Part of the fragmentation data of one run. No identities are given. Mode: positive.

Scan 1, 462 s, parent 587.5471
mz	INTENSITY
64.936	1
90.940	1
104.958	4
134.973	1
158.938	1
172.951	1
176.039	2
186.971	2
371.148	1
519.256	33
520.264	9
521.267	2
584.270	1
585.523	2
587.548	100

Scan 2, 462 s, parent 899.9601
mz	INTENSITY
172.956	4
240.948	5
525.345	4
782.285	9
782.544	4
782.806	5
811.305	5
855.835	4
858.846	4
859.086	5
880.278	32
880.614	30
880.945	31
881.101	5
881.278	21
881.354	5
881.622	8
899.962	100

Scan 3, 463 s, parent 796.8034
mz	INTENSITY
647.364	8
648.368	5
750.511	4
782.042	43
782.291	62
782.543	58
782.793	45
783.042	20
783.292	9
783.544	3
793.049	10
793.296	13
793.541	14
793.798	12
794.044	7
794.293	3
794.541	4
796.803	100

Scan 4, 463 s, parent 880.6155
mz	INTENSITY
409.258	6
782.289	4
782.542	7
782.800	5
796.801	4
819.067	4
845.075	3
866.593	4
866.848	4
877.113	5
877.354	10
877.601	8
877.850	14
878.096	7
878.354	4
878.599	4
879.096	4
880.617	100

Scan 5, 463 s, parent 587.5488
mz	INTENSITY
64.937	2
90.941	5
104.958	7
172.954	3
175.012	2
176.044	2
176.987	2
184.865	2
186.971	2
254.968	2
268.981	3
519.259	34
520.261	11
521.264	2
585.510	2
587.547	100

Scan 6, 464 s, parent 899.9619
mz	INTENSITY
467.305	4
641.434	4
782.297	6
782.541	4
782.794	6
797.048	3
819.058	4
855.596	7
859.088	4
866.350	5
866.601	4
880.284	24
880.616	42
880.952	24
881.286	11
881.344	4
881.620	8
899.961	100

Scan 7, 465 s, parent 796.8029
mz	INTENSITY
473.974	3
647.363	8
648.365	4
782.042	44
782.292	65
782.544	63
782.793	35
783.041	16
783.296	11
793.047	5
793.296	13
793.548	15
793.799	16
794.043	7
794.147	3
794.314	4
794.542	4
796.801	100

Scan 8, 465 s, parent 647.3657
mz	INTENSITY
104.960	3
172.953	4
176.043	2
184.868	2
186.972	5
189.026	1
214.950	2
228.963	1
240.948	2
254.964	2
608.419	4
645.345	1
645.484	1
645.554	3
647.365	100

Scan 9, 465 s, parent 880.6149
mz	INTENSITY
467.305	4
782.293	6
782.544	6
782.781	4
796.796	5
797.053	7
844.330	3
866.097	4
866.593	5
866.853	6
877.090	5
877.344	7
877.609	13
877.852	11
878.102	11
878.350	5
878.590	5
880.615	100

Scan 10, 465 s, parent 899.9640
mz	INTENSITY
240.949	5
438.285	5
496.327	3
525.351	4
782.037	3
782.541	4
797.311	4
844.580	3
855.335	5
858.845	4
859.093	4
880.281	25
880.614	35
880.946	21
881.283	13
881.610	5
881.846	4
899.962	100

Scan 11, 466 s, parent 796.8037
mz	INTENSITY
647.368	7
648.368	6
779.281	4
782.040	43
782.291	73
782.539	67
782.795	33
783.040	22
783.298	7
783.555	5
793.046	4
793.298	14
793.548	17
793.800	13
794.048	7
794.297	6
794.542	4
796.802	100

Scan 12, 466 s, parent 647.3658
mz	INTENSITY
64.938	1
90.939	2
104.959	2
172.954	3
176.041	2
176.991	1
186.972	3
214.949	1
226.931	2
228.966	2
244.112	2
254.967	2
585.532	1
608.424	6
609.420	3
645.497	1
645.540	1
647.364	100

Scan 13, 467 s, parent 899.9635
mz	INTENSITY
172.956	4
240.948	5
389.247	3
525.350	5
554.372	3
612.408	4
782.296	4
782.547	5
845.091	4
855.367	4
855.586	4
856.089	6
880.280	22
880.614	29
880.948	21
881.281	13
881.618	5
899.965	100

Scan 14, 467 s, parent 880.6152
mz	INTENSITY
254.966	5
583.392	4
782.294	4
782.541	7
796.796	5
797.308	4
811.314	4
844.336	4
866.353	4
866.589	6
877.111	7
877.357	11
877.601	13
877.852	13
878.103	10
878.361	5
878.588	5
880.616	100

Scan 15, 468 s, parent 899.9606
mz	INTENSITY
172.958	4
240.949	5
438.283	3
782.287	8
796.552	4
844.578	3
855.335	4
858.836	3
859.088	4
880.279	18
880.617	27
880.849	4
880.950	17
881.284	8
881.621	5
896.607	3
897.592	3
899.960	100

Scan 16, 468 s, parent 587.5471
mz	INTENSITY
90.943	2
104.959	5
158.938	3
172.954	4
176.040	2
177.045	2
186.971	6
205.019	2
231.051	1
254.967	2
275.140	1
519.259	33
520.262	11
521.265	2
585.282	1
585.472	2
587.547	100

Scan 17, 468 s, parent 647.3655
mz	INTENSITY
64.938	6
90.941	8
104.958	11
158.939	5
172.955	12
176.041	8
214.945	12
244.106	7
585.525	7
608.418	42
609.419	13
645.485	5
647.365	100

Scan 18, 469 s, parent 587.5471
mz	INTENSITY
104.960	6
128.922	2
172.951	2
176.042	5
176.990	2
184.863	3
186.975	4
519.257	39
520.259	14
521.255	2
585.266	2
585.453	4
585.532	3
587.548	100

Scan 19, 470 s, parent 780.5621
mz	INTENSITY
116.113	4
435.277	6
438.278	5
473.975	4
493.664	4
524.319	7
525.341	6
554.369	6
583.389	4
641.436	5
641.936	4
699.472	4
742.749	5
743.010	5
761.268	6
761.519	5
779.027	5
780.562	100

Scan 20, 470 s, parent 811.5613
mz	INTENSITY
782.035	22
782.291	40
782.543	22
782.791	18
793.296	16
796.552	55
796.800	100
797.051	95
797.303	69
797.555	25
797.797	19
807.806	68
808.057	79
808.312	63
808.553	48
808.805	34
809.048	31
811.561	98

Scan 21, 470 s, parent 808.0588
mz	INTENSITY
254.965	8
467.304	9
782.036	9
782.786	9
787.286	12
790.536	11
793.291	19
793.543	14
793.791	15
796.553	28
796.800	40
797.050	44
797.300	19
804.542	11
804.794	15
805.043	16
805.526	9
808.059	100

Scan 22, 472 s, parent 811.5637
mz	INTENSITY
782.036	22
782.290	39
782.540	34
782.786	19
793.795	18
796.550	68
796.802	100
797.052	94
797.301	73
797.557	37
797.800	24
807.808	76
808.062	91
808.308	46
808.554	47
808.806	33
809.050	31
811.564	81

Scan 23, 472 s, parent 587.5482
mz	INTENSITY
104.958	6
134.974	2
158.936	3
160.994	2
172.956	2
175.007	3
184.865	2
186.973	6
254.963	2
371.149	3
474.304	2
475.310	2
519.258	35
520.262	12
521.266	3
585.450	5
585.523	3
587.547	100

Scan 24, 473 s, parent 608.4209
mz	INTENSITY
64.938	3
104.958	3
148.900	2
158.937	4
172.956	5
175.010	2
176.042	5
186.972	4
207.942	2
214.946	3
240.952	4
254.969	3
268.981	2
605.420	3
608.420	100

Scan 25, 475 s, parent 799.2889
mz	INTENSITY
254.965	2
757.518	2
779.537	3
782.038	29
782.292	57
782.541	46
782.791	29
783.039	16
783.295	6
783.539	4
796.057	3
796.294	4
796.552	57
796.802	100
797.052	95
797.203	2
797.304	59
797.552	38

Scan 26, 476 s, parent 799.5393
mz	INTENSITY
782.040	26
782.292	43
782.540	47
782.792	30
783.045	17
783.295	5
783.539	3
783.786	2
796.292	4
796.550	55
796.801	100
796.903	2
797.051	84
797.301	54
797.553	31
797.802	20

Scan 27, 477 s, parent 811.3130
mz	INTENSITY
782.046	20
782.291	28
782.543	28
796.549	58
796.802	100
797.052	65
797.304	47
797.550	17
807.558	34
807.808	73
808.059	84
808.310	70
808.561	35
808.809	28
809.058	17
809.302	15
809.543	15
811.311	89

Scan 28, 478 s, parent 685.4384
mz	INTENSITY
104.957	1
172.955	1
214.948	1
254.966	1
519.260	1
619.526	1
683.430	1
685.438	100

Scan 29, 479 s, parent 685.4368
mz	INTENSITY
104.959	1
172.954	1
176.041	1
186.972	1
254.963	1
519.261	1
619.529	1
683.432	1
685.437	100

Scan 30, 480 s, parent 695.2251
mz	INTENSITY
172.955	5
186.970	8
228.963	5
254.963	10
438.283	6
467.305	5
680.463	17
680.714	14
680.959	11
681.215	14
691.719	28
691.975	18
692.231	12
692.474	9
692.722	5
693.395	5
693.448	13
695.223	100

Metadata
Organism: Paenibacillus
Acquired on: impact HD
Time: 48 h
Medium: BHI
Material: bacterial culture extract
Treatment: coffee extract
Data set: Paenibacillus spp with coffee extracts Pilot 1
